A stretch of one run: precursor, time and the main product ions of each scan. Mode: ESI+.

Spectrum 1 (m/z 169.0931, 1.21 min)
>40%: 84.959 | 10-40%: 102.971, 122.088, 139.957, 141.104, 144.956, 152.981 | <10%: 77.038, 83.084, 89.941, 90.902, 97.083, 104.974, 110.947, 116.928, 121.072, 128.055, 128.952, 140.051, 149.969

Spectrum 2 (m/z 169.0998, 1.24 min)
>40%: 84.959 | 10-40%: 80.052, 80.946, 98.056, 169.100 | <10%: 88.930, 88.952, 98.951, 100.077, 102.966, 108.043, 108.067, 109.065, 116.985, 120.024, 128.001, 129.064, 132.004, 141.019, 141.102, 147.038, 152.948

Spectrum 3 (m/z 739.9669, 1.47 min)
>40%: 602.023, 622.029 | 10-40%: 105.070, 115.038, 360.885, 373.930, 393.974, 398.970, 433.833, 455.178, 455.991, 460.894, 514.167, 524.322, 532.841, 540.000, 549.767, 558.034, 580.810, 582.026, 595.268, 613.897

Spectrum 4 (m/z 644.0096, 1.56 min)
>40%: 644.015 | 10-40%: 198.949, 222.900, 292.781, 293.972, 373.966, 448.814, 503.006, 517.835, 540.015, 541.734, 555.469, 602.025, 603.029 | <10%: 131.067, 294.864, 305.998, 454.843, 481.334, 538.012, 546.807, 608.946

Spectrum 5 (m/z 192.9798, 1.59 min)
>40%: 135.045 | 10-40%: 84.959, 107.046, 108.055 | <10%: 88.014, 96.056, 98.059, 116.961, 125.961, 133.065, 136.048, 146.969, 147.025, 148.109, 154.986, 160.025, 160.952, 178.924

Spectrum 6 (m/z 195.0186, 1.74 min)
>40%: 135.044 | 10-40%: 107.048, 174.973 | <10%: 84.954, 85.944, 100.991, 108.054, 111.054, 118.920, 120.088, 121.142, 134.901, 137.053, 138.949, 140.959, 149.105, 150.975, 154.074, 156.008, 161.077, 168.926, 169.130

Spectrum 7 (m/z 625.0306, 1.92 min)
>40%: 622.029 | 10-40%: 540.005, 623.032 | <10%: 269.937, 289.943, 331.957, 351.959, 393.970, 413.976, 415.972, 455.985, 475.993, 477.988, 541.008, 558.018

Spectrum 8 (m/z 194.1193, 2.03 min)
>40%: 107.048, 135.044 | 10-40%: 84.957, 123.090, 126.962, 136.045, 152.952, 168.937 | <10%: 86.949, 100.076, 100.943, 104.943, 110.908, 122.018, 124.907, 125.081, 131.001, 134.918, 136.926

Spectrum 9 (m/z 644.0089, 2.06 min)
>40%: 644.010 | 10-40%: 353.956, 518.000, 602.024 | <10%: 80.947, 115.036, 187.031, 285.936, 312.907, 323.276, 392.874, 426.919, 432.851, 434.843, 438.920, 455.206, 475.883, 521.000, 526.657, 538.885, 622.048, 638.956

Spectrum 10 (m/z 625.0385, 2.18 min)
>40%: 622.029 | 10-40%: 540.006, 623.031 | <10%: 289.943, 331.953, 393.970, 413.975, 415.975, 455.986, 475.995, 477.990, 541.010, 558.016

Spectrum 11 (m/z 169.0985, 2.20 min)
>40%: 84.958 | 10-40%: 80.060, 83.943, 88.953, 139.126 | <10%: 100.927, 101.019, 104.899, 120.051, 128.050, 141.098, 150.914, 152.008

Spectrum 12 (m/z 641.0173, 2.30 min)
>40%: 100.074, 211.145, 393.957, 412.793, 461.987, 471.921, 477.381, 478.790, 485.747, 492.901, 496.943, 498.799, 517.992, 525.898, 529.963, 538.009, 595.880, 599.010, 602.021, 603.048, 612.244, 622.019

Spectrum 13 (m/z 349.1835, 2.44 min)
>40%: 349.181 | <10%: 115.004, 120.076, 136.917, 140.070, 140.919, 141.075, 164.982, 167.019, 212.009, 214.945, 224.947, 230.007, 238.903, 243.931, 271.940, 293.097, 296.945, 300.900, 304.968, 308.043, 311.941

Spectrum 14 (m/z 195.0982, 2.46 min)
>40%: 107.048, 135.043 | 10-40%: 98.057, 136.049, 154.072 | <10%: 92.899, 103.949, 108.053, 116.000, 131.961, 134.926, 135.083, 137.048, 141.135, 148.109, 150.954, 152.110, 167.022, 169.134, 171.046

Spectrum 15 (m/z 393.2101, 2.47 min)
>40%: 393.213 | <10%: 84.958, 131.005, 138.991, 156.882, 175.025, 184.897, 199.045, 225.106, 236.970, 240.951, 248.922, 258.896, 260.964, 264.933, 272.912, 289.113, 297.965, 302.205, 341.945, 350.950, 389.198

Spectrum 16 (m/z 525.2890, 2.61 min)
>40%: 525.286 | 10-40%: 151.011, 197.044, 269.982, 359.811, 374.074, 404.938, 489.710 | <10%: 86.058, 112.082, 140.069, 263.240, 287.132, 288.927, 295.007, 299.144, 305.084, 322.995, 323.300, 437.500, 440.862, 478.740

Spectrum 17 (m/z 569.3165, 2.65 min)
>40%: 569.319 | 10-40%: 131.001, 182.977, 199.957, 360.905, 401.011, 431.667, 455.469 | <10%: 101.074, 124.042, 129.099, 180.929, 237.106, 238.886, 268.957, 317.198, 363.006, 399.882, 417.989, 428.841, 431.769, 441.004

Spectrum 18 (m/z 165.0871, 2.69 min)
>40%: 84.958, 103.053 | 10-40%: 76.926, 118.062, 118.971, 120.078, 123.019, 124.014 | <10%: 102.971, 121.973, 138.988, 151.030

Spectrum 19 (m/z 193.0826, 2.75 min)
>40%: 107.049, 135.043 | 10-40%: 98.059, 136.045 | <10%: 82.978, 84.958, 92.898, 101.007, 103.052, 105.944, 108.961, 112.025, 113.962, 115.953, 120.055, 122.015, 124.087, 133.063, 135.069, 153.136, 164.986, 166.858

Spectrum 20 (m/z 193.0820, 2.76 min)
>40%: 107.048, 135.043 | 10-40%: 107.929, 108.049, 136.047 | <10%: 77.038, 88.041, 94.986, 101.948, 124.086, 134.941, 135.023, 137.047, 139.084, 141.960, 144.080, 151.010, 159.025, 164.071, 165.043, 176.048, 179.073

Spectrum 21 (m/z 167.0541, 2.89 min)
>40%: 84.959 | 10-40%: 103.053, 120.080 | <10%: 93.067, 98.954, 136.042, 156.953

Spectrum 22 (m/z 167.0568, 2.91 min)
>40%: 84.958 | 10-40%: 103.055, 120.080 | <10%: 79.053, 82.977, 86.969, 93.069, 96.937, 102.971, 104.957, 106.003, 109.076, 112.965, 125.986, 132.001, 132.962, 133.938, 137.104, 149.048, 151.050, 153.065, 164.044

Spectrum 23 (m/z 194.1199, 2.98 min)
>40%: 107.048, 135.043 | 10-40%: 108.050, 136.044 | <10%: 77.937, 78.982, 84.960, 98.974, 116.004, 116.912, 117.934, 131.970, 132.009, 141.138, 149.007, 152.952, 168.919, 178.038, 194.120

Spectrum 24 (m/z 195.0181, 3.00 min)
>40%: 107.048, 135.044 | 10-40%: 91.051, 109.070, 154.080 | <10%: 80.025, 84.958, 95.050, 99.091, 108.052, 108.960, 109.051, 119.007, 136.045, 138.011, 145.000, 148.048, 152.043, 161.068, 165.009

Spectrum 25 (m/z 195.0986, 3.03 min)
>40%: 107.048, 135.043 | 10-40%: 91.053, 124.108, 136.049, 156.028 | <10%: 80.991, 94.062, 97.966, 98.061, 98.985, 108.050, 109.069, 120.077, 135.114, 137.059, 146.975, 148.090, 151.023, 167.031, 182.050, 192.890

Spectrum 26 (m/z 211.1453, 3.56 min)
>40%: 84.958 | 10-40%: 86.095, 190.974 | <10%: 82.063, 86.059, 90.902, 97.064, 97.967, 109.062, 114.090, 117.072, 118.999, 131.929, 132.927, 149.017, 155.077, 162.910, 171.034, 176.888, 176.978, 179.895, 194.097

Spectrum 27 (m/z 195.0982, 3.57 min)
>40%: 107.049, 135.043 | 10-40%: 108.056, 153.039, 160.114 | <10%: 77.037, 96.077, 98.057, 101.946, 102.944, 106.979, 112.988, 122.943, 123.092, 154.938, 169.016, 192.986

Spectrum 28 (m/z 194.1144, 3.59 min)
>40%: 107.048, 135.042 | 10-40%: 146.972, 171.047, 194.118 | <10%: 98.062, 100.020, 104.007, 107.088, 108.051, 113.939, 114.953, 115.013, 116.984, 124.969, 133.087, 136.046, 147.026, 149.049, 159.030, 161.987, 178.079

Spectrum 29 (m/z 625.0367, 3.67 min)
>40%: 622.028 | 10-40%: 540.005, 623.030 | <10%: 331.952, 333.947, 351.963, 353.965, 393.970, 413.975, 415.975, 416.960, 455.984, 475.995, 477.988, 541.011, 558.018

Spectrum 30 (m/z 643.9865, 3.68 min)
>40%: 216.097, 226.975, 227.005, 251.245, 258.976, 282.838, 292.045, 333.929, 335.069, 336.972, 365.039, 422.200, 425.437, 445.201, 448.797, 460.964, 491.381, 492.894, 494.759, 519.016, 558.383, 589.388

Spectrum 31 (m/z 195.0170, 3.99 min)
>40%: 135.044 | 10-40%: 84.958, 107.050, 136.047 | <10%: 85.944, 98.057, 107.960, 107.978, 122.022, 124.113, 125.115, 136.950, 137.118, 139.109, 149.109, 151.009, 176.023, 176.062, 177.912

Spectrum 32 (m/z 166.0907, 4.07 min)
>40%: 84.959 | 10-40%: 82.065, 103.051, 120.079 | <10%: 85.960, 98.981, 104.019, 118.961, 120.980, 122.085, 124.091, 125.983, 131.040, 140.959

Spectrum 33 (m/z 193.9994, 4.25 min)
>40%: 107.048, 135.042 | 10-40%: 95.052, 98.063 | <10%: 86.952, 105.071, 108.051, 109.096, 117.955, 136.047, 140.028, 149.948, 165.024

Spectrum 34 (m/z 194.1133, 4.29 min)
>40%: 107.047, 135.043 | 10-40%: 97.991, 108.052, 145.947 | <10%: 78.047, 93.056, 98.056, 100.076, 110.906, 117.031, 130.937, 133.073, 136.934, 137.140, 154.070, 157.022, 192.030, 194.113

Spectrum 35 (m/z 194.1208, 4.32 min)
>40%: 107.048, 135.042 | 10-40%: 136.048 | <10%: 77.039, 79.052, 82.064, 83.935, 91.013, 98.064, 108.054, 126.023, 134.944, 140.949, 150.068, 166.099, 174.985, 179.895, 179.972

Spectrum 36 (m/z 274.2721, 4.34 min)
>40%: 84.961, 88.071, 107.082, 134.015, 134.904, 140.915, 146.050, 150.982, 158.929, 163.014, 190.965, 196.914, 196.943, 197.970, 210.923, 210.993, 215.004, 237.024

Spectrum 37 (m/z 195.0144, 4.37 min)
>40%: 135.043 | 10-40%: 107.048, 136.048, 175.028 | <10%: 83.929, 91.053, 98.980, 107.088, 109.072, 112.023, 128.984, 134.059, 136.931, 140.950, 141.139, 164.986, 167.026, 171.963

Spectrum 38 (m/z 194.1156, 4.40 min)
>40%: 107.046, 135.042 | 10-40%: 194.116 | <10%: 91.053, 98.064, 110.955, 111.032, 123.087, 124.088, 135.070, 141.131, 146.941, 148.963, 160.928, 172.960, 186.930

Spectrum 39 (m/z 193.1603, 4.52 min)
>40%: 107.047, 135.043 | 10-40%: 90.901, 136.044 | <10%: 79.053, 84.958, 95.049, 106.074, 107.082, 108.050, 109.956, 112.987, 116.995, 123.089, 126.075, 133.018, 148.110, 163.056, 171.034, 173.092, 187.959

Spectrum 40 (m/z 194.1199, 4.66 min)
>40%: 107.049, 135.043 | 10-40%: 79.054, 97.992, 135.958, 136.048, 164.986, 166.018, 167.003 | <10%: 78.996, 84.936, 86.098, 98.062, 108.048, 159.044, 188.023

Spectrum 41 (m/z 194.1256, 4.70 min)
>40%: 107.048, 135.044 | 10-40%: 76.926, 143.010, 189.022 | <10%: 79.053, 84.958, 108.087, 119.048, 126.957, 130.062, 131.001, 132.003, 136.041, 151.026, 192.134

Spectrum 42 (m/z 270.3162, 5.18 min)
>40%: 186.222 | 10-40%: 80.943, 84.959, 93.104, 102.126, 123.981, 131.000, 147.034, 154.965, 167.012, 187.227, 188.071, 200.975, 204.925, 219.087, 232.929, 245.130, 268.047

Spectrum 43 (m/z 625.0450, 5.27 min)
>40%: 622.029 | 10-40%: 540.005, 623.033 | <10%: 289.943, 291.941, 331.953, 351.962, 373.962, 393.971, 413.976, 415.976, 455.987, 475.991, 477.989, 541.008, 558.017

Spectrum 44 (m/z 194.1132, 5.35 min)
>40%: 135.043 | 10-40%: 81.961, 105.042, 107.047, 124.074, 134.973, 137.032 | <10%: 77.037, 79.056, 123.091, 124.111, 150.104, 190.886

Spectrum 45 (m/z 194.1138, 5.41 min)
>40%: 107.048, 135.043 | 10-40%: 108.052 | <10%: 77.039, 79.053, 88.014, 98.060, 106.067, 106.893, 106.979, 123.013, 132.926, 135.021, 136.050, 174.090, 179.963

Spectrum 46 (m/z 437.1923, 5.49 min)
>40%: 437.190 | 10-40%: 275.126, 280.918 | <10%: 80.948, 128.950, 149.090, 175.009, 176.954, 225.074, 236.965, 264.938, 303.118, 313.036, 315.998, 316.114, 321.785, 352.910, 377.247, 394.850, 398.866

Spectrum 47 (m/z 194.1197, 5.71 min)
>40%: 135.044 | 10-40%: 98.059, 107.047, 108.050, 194.118 | <10%: 78.928, 82.024, 84.958, 122.962, 136.042, 147.032, 148.993, 149.104, 158.970, 164.982, 191.995

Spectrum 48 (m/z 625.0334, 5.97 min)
>40%: 622.028 | 10-40%: 540.007, 623.029 | <10%: 351.959, 393.968, 413.976, 415.971, 455.991, 475.995, 477.989, 541.013, 558.018

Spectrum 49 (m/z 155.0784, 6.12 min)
>40%: 153.139 | 10-40%: 127.085, 155.080 | <10%: 96.057, 99.089

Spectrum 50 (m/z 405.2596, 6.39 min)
>40%: 405.258 | <10%: 132.986, 136.114, 142.061, 155.066, 156.099, 184.891, 185.888, 195.061, 240.901, 293.131, 306.202, 350.102, 376.314, 401.255

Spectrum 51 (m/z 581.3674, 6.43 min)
>40%: 581.365 | 10-40%: 90.976, 128.954, 184.891, 185.889, 198.127, 241.116, 264.930, 302.965, 469.659, 518.990 | <10%: 106.036, 199.132, 243.142, 374.936, 382.364, 437.193, 446.961, 462.903, 485.138, 578.881, 579.311

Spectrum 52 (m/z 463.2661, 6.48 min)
>40%: 463.271 | 10-40%: 403.055 | <10%: 90.976, 123.039, 123.078, 127.032, 133.086, 135.001, 184.895, 207.133, 223.058, 260.081, 261.912, 262.864, 270.986, 323.110, 328.980, 331.186, 363.209

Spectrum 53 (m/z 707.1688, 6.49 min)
>40%: 707.165 | 10-40%: 90.975 | <10%: 158.973, 159.974, 181.083, 216.922, 226.954, 294.861, 301.213, 305.250, 310.923, 320.862, 321.168, 352.795, 388.840, 414.790, 419.249, 537.250, 568.311, 582.880, 629.523, 638.970

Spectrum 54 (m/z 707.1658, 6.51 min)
>40%: 707.170 | 10-40%: 226.949, 500.828 | <10%: 126.973, 159.037, 168.937, 184.889, 200.955, 214.944, 268.996, 318.290, 355.072, 360.870, 399.188, 434.241, 472.828, 504.975, 531.220, 638.756, 651.259, 670.340, 703.487

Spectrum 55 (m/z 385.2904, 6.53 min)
>40%: 225.043, 385.295 | 10-40%: 91.054, 167.055, 223.067, 281.052, 283.028, 299.063 | <10%: 121.026, 149.039, 182.896, 209.017, 223.008, 224.873, 274.117, 277.985, 296.324, 300.066, 315.199, 370.209, 383.277

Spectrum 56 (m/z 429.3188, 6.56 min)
>40%: 429.319 | 10-40%: 90.976, 158.963, 226.952 | <10%: 133.053, 155.106, 180.024, 187.005, 225.116, 229.016, 261.130, 311.290, 363.227, 371.286, 412.266

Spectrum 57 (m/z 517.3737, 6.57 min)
>40%: 517.370 | 10-40%: 277.178, 315.189, 397.294 | <10%: 111.119, 128.947, 200.956, 245.982, 258.825, 261.806, 281.141, 299.069, 316.190, 317.047, 343.131, 402.261, 405.282, 423.104, 460.345, 476.202, 515.330

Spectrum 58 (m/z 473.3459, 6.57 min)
>40%: 473.343 | 10-40%: 200.950 | <10%: 158.964, 202.972, 217.136, 226.953, 269.870, 273.127, 303.140, 320.147, 405.287, 415.297, 471.336

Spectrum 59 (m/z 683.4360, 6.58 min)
>40%: 683.435 | 10-40%: 164.089, 356.276, 368.882, 409.184, 420.040, 585.979, 597.140 | <10%: 140.066, 200.956, 222.098, 242.938, 285.011, 335.033, 346.993, 420.907, 464.873, 541.325, 584.660, 599.191, 606.366, 681.469

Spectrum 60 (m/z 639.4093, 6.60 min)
>40%: 639.409 | 10-40%: 158.961, 200.953 | <10%: 207.097, 216.934, 226.952, 229.002, 234.906, 280.225, 294.853, 308.940, 342.888, 343.217, 371.262, 458.839, 503.165, 503.266, 553.288, 597.247, 601.390, 635.871, 637.391

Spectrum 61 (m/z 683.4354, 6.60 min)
>40%: 683.434 | 10-40%: 146.093, 158.964, 198.989, 299.094, 341.033, 355.062, 377.180, 520.773 | <10%: 177.163, 200.944, 218.917, 226.953, 233.151, 275.197, 330.853, 332.914, 345.245, 409.231, 429.087, 490.694, 535.778

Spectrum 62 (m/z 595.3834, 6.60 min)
>40%: 595.384 | 10-40%: 131.052, 200.951, 252.876, 253.878, 326.911, 411.993 | <10%: 121.026, 148.950, 149.040, 201.961, 259.117, 296.332, 311.289, 343.216, 355.057, 394.884, 488.889, 533.304, 553.982, 563.855, 593.337

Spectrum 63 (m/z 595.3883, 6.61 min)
>40%: 595.386 | 10-40%: 158.961, 184.887, 200.952, 226.952, 252.885, 313.332, 320.858, 346.788 | <10%: 113.057, 124.937, 128.953, 185.889, 216.938, 219.080, 252.937, 293.176, 311.298, 312.298, 420.897, 511.357, 563.365

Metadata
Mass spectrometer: maXis
This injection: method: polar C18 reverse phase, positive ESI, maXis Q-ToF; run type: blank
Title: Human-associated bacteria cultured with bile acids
